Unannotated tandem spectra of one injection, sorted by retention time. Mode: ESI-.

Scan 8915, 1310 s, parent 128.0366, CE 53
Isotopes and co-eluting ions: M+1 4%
128.0369 / 100; 125.5875 / 6; 122.7667 / 5; 86.7169 / 6; 67.5992 / 5

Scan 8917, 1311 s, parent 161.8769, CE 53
161.8776 / 87; 143.8669 / 100; 91.9911 / 42

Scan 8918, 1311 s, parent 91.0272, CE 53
63.7362 / 100; 59.2669 / 91; 57.5736 / 88; 53.5349 / 99

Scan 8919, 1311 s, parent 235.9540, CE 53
195.0917 / 9; 170.0236 / 9; 107.9251 / 9; 91.9908 / 23; 91.1166 / 8; 61.9884 / 100; 50.0371 / 7

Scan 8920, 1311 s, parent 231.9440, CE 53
191.7675 / 13; 184.8696 / 11; 99.9268 / 15; 91.9913 / 27; 62.9660 / 9; 61.9884 / 100

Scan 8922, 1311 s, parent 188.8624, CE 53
160.8805 / 28; 142.8703 / 24; 124.8925 / 35; 107.9879 / 22; 91.9945 / 20; 91.9892 / 21; 61.9882 / 100; 53.9935 / 14

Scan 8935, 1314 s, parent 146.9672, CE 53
61.9883 / 100

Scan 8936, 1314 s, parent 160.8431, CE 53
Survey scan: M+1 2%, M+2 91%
160.8435 / 100; 125.7098 / 3; 107.4936 / 3; 95.2582 / 3; 91.9906 / 3; 85.2788 / 3; 76.4821 / 3; 72.1268 / 3; 66.1326 / 2; 54.4949 / 2

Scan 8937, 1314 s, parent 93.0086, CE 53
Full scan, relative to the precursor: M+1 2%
85.4518 / 79; 65.0145 / 100; 56.2155 / 64

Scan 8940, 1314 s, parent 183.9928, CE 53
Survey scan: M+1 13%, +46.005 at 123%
170.0160 / 13; 113.9902 / 17; 97.9428 / 12; 91.9899 / 34; 71.0221 / 12; 69.9992 / 68; 68.9959 / 100; 57.9756 / 27

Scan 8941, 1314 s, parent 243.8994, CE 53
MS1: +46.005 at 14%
188.1388 / 15; 91.0602 / 13; 74.0680 / 13; 61.9884 / 100

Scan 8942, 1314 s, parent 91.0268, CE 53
76.1249 / 100; 73.8306 / 96; 71.3537 / 86

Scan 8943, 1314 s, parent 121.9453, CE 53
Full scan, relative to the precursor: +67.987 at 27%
91.9909 / 38; 87.0628 / 17; 61.9885 / 100

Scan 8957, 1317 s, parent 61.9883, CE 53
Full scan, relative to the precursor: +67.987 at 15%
61.9883 / 100

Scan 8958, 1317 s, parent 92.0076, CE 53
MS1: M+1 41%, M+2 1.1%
77.0461 / 100; 51.3554 / 74

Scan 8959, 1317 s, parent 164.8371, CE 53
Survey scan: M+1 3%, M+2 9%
164.8372 / 100; 97.5999 / 11; 78.9595 / 19; 68.1905 / 11; 62.3587 / 11; 61.8695 / 11; 53.3160 / 11

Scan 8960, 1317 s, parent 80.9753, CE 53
51.4858 / 100

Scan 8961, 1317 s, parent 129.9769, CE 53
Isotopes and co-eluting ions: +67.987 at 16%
84.0186 / 3; 81.8931 / 3; 62.0281 / 3; 61.9883 / 100

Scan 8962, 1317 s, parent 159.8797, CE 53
159.8802 / 73; 142.1317 / 14; 141.8694 / 100; 91.9891 / 18; 70.9932 / 13; 61.9884 / 63

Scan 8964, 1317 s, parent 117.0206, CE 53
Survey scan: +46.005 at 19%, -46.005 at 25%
117.0209 / 32; 91.9909 / 29; 73.0298 / 100; 68.0050 / 19

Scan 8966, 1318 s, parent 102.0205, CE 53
74.0251 / 100; 59.4331 / 65; 56.6619 / 68

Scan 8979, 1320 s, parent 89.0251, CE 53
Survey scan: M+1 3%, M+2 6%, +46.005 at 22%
89.0251 / 100; 71.0141 / 3; 63.8966 / 2; 52.0459 / 2

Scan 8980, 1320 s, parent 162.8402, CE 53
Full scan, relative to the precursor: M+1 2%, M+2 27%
162.8406 / 100; 107.8692 / 4; 63.8870 / 3; 61.9884 / 20

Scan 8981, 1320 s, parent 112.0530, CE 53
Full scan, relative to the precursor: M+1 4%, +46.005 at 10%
112.0532 / 100; 93.7895 / 8; 93.4091 / 8; 91.9902 / 10; 69.8439 / 7; 66.3957 / 9; 65.8322 / 8; 64.5146 / 8; 61.6928 / 9; 58.3754 / 7; 54.4911 / 7

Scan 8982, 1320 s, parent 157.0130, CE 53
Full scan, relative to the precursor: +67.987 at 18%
91.9921 / 82; 89.0256 / 100; 68.9985 / 40; 62.0017 / 33

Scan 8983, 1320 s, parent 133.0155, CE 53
115.0052 / 41; 91.9928 / 33; 71.0143 / 34; 68.9959 / 100

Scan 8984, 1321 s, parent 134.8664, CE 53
134.8669 / 62; 92.0262 / 100; 89.0251 / 28; 66.0098 / 18; 65.0146 / 41

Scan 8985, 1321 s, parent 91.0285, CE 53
60.5016 / 100; 54.7834 / 76; 51.5143 / 77

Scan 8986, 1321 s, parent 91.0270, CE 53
84.4214 / 100; 67.1749 / 82

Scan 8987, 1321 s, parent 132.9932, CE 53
115.0052 / 29; 91.9914 / 38; 76.8868 / 30; 71.0141 / 46; 68.9962 / 100

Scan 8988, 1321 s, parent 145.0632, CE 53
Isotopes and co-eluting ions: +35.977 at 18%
135.5941 / 88; 116.4980 / 100; 110.8621 / 87; 110.0057 / 91; 71.4958 / 79; 59.1126 / 90

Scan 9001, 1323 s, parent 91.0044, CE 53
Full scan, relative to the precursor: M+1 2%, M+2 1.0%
76.1093 / 86; 71.0410 / 83; 70.0552 / 93; 69.0247 / 86; 61.0672 / 93; 60.9009 / 100; 59.9998 / 94; 59.0063 / 92; 56.8892 / 95; 51.9799 / 91; 50.9823 / 82

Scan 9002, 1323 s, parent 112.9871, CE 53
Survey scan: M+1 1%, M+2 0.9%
112.9871 / 3; 91.9930 / 2; 68.9959 / 100

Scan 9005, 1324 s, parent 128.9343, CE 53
117.3539 / 22; 89.4962 / 21; 84.9436 / 100; 79.8887 / 21; 56.0828 / 20

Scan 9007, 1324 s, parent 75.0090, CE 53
75.0091 / 100; 53.5622 / 11; 52.8998 / 10

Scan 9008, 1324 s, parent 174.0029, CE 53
148.8840 / 10; 141.1605 / 9; 128.0372 / 13; 91.9907 / 14; 61.9883 / 100

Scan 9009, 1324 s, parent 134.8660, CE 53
134.8668 / 70; 92.0261 / 100; 91.9899 / 11; 89.0252 / 32; 75.9362 / 9; 66.0099 / 24; 65.0146 / 56

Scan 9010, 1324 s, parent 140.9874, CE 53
71.8168 / 80; 67.2704 / 89; 61.4034 / 100; 55.0874 / 70; 52.3050 / 82

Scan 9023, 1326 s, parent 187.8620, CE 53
187.8619 / 5; 159.8800 / 43; 141.8694 / 62; 61.9883 / 100

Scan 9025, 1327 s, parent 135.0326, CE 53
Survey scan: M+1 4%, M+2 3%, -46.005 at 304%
135.0329 / 77; 92.0262 / 100; 91.9893 / 14; 89.0252 / 27; 66.0099 / 13; 65.0145 / 38; 63.0231 / 8

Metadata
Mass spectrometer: Thermo Q Exactive Orbitrap
Run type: pooled QC
Run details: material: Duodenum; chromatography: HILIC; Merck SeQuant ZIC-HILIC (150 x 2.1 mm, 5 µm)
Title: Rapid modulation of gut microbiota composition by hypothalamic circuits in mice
